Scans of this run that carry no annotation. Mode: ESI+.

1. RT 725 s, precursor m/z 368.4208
strong (>30%): 368.4219
medium (5-30%): 93.0706 128.0671 128.9550 147.1184 167.0069 183.1802 184.1688 187.1483 193.2067 203.0584 209.0708 236.1314 284.2828 300.0959 324.3177 325.0731 349.3207

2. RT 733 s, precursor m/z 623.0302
strong (>30%): 289.9462 540.0033 558.0078 623.0259
medium (5-30%): 119.0815 174.9375 187.0999 189.9523 298.2642 309.9497 393.9744 452.3038 456.9857 477.9939 478.0697 619.3550 619.5986 621.3776

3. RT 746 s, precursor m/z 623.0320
strong (>30%): 226.9498 289.9447 371.1550 539.9996 620.3700 621.3590 621.4014 623.0359
medium (5-30%): 148.0081 157.1166 184.8775 372.1727 395.9658 401.9774 456.3223 480.3387 538.8828 588.3784

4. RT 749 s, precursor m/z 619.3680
strong (>30%): 107.9652 175.1301 206.9621 210.1602 226.9528 331.9535 351.9508 367.2038 382.1601 393.2726 393.9694 455.9946 477.9873 540.0016 558.0114 599.1905 617.1180 619.3700

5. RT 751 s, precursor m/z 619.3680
strong (>30%): 477.9918 539.9975 619.3672
medium (5-30%): 151.1002 175.0352 210.1196 229.1139 269.9434 287.9462 336.9556 353.9580 360.2993 393.9761 475.9976 560.4982 560.6155 561.5011 617.3444

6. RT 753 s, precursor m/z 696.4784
strong (>30%): 560.4985 561.5034
medium (5-30%): 135.0655 144.9886 175.1409 176.0760 215.1494 221.1567 255.2176 283.2704 359.1841 399.2444 529.6935 542.3778 558.7403 560.5913 630.1898 658.3184

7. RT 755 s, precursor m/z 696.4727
strong (>30%): 560.4943 561.5009
medium (5-30%): 115.0738 158.9597 166.0883 216.9152 217.7475 282.3117 282.8497 338.9816 371.1541 437.1808 499.3097 559.8259 562.4950 565.8484 692.5212 693.4249

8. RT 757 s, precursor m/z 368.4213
strong (>30%): 368.4239
medium (5-30%): 96.9206 97.0596 107.9628 109.1018 153.1004 165.0694 183.1806 246.0803 265.1175 265.2502 275.1543 285.3002 311.1865 324.3261 325.3466 354.0282
weak (<5%): 268.1363

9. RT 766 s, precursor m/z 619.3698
strong (>30%): 537.3940 619.3621
medium (5-30%): 109.0985 162.9287 239.0020 242.2832 319.1754 378.1772 475.9956 477.9899 481.8276 518.0835 540.0110 558.0256 573.3944 609.4555 617.4618 617.7134

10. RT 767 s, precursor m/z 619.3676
strong (>30%): 537.3979 540.0215 558.0432 619.3759
medium (5-30%): 125.9960 245.9357 270.0004 285.2286 289.9499 291.9285 331.0899 393.9627 413.9726 420.9668 421.1749 507.3480 537.4568 617.4017

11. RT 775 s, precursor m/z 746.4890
strong (>30%): 495.2596 551.3222 552.3274 607.3865 608.3926 663.4524 664.4515
medium (5-30%): 80.9491 84.0420 84.0802 181.8970 398.9213 496.2578 553.3384 665.4637 685.4349 686.4380 686.4558

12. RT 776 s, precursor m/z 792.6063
strong (>30%): 130.1602
medium (5-30%): 100.9627 115.0771 124.0856 125.0818 126.0754 128.0907 129.1006 130.0715 130.0987 131.1638 537.3713 553.3359 554.3558 607.4484 625.0706 663.4668 664.4666

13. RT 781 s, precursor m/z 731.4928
strong (>30%): 686.4398 687.4396
medium (5-30%): 685.4417 688.4420 689.4515
weak (<5%): 673.6298 727.9658

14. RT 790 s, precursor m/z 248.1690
strong (>30%): 124.0862
medium (5-30%): 48.9443 83.0558 107.0595 120.8525 124.1085 125.0582 125.0920 148.0876 149.0867 174.0931 177.1040 178.1373 189.1161 206.1399 246.2286
weak (<5%): 246.0882

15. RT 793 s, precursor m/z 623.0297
strong (>30%): 206.8850 393.9707 455.9848 477.9862 540.0027 540.9913 558.0158 623.0330
medium (5-30%): 138.9954 158.9582 269.1567 277.2759 352.9525 373.9629 396.9389 424.9177 542.0014 620.3596

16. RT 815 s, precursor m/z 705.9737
strong (>30%): 644.0103 645.0257
medium (5-30%): 84.9120 184.0695 261.9659 267.9781 386.8500 425.2427 476.8863 531.0029 565.1351 590.4111 591.7209 599.9993 600.7787 602.1682 604.7906 634.7845

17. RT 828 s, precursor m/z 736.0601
strong (>30%): 644.0099
medium (5-30%): 115.0350 380.3704 462.8808 501.9419 517.3571 554.8740 563.6321 584.4595 588.7108 596.2302 615.2422 622.0091 626.7201 645.0073 646.7190 647.7355 728.8892

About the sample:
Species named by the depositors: Homo sapiens
Acquired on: maXis
Preparation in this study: Isolates cultured in artificial sputum medium in multiwell plates, extracted and analysed by LC-MS/MS on a maXis qTOF.
Run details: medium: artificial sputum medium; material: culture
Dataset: CF Strains ASM Media
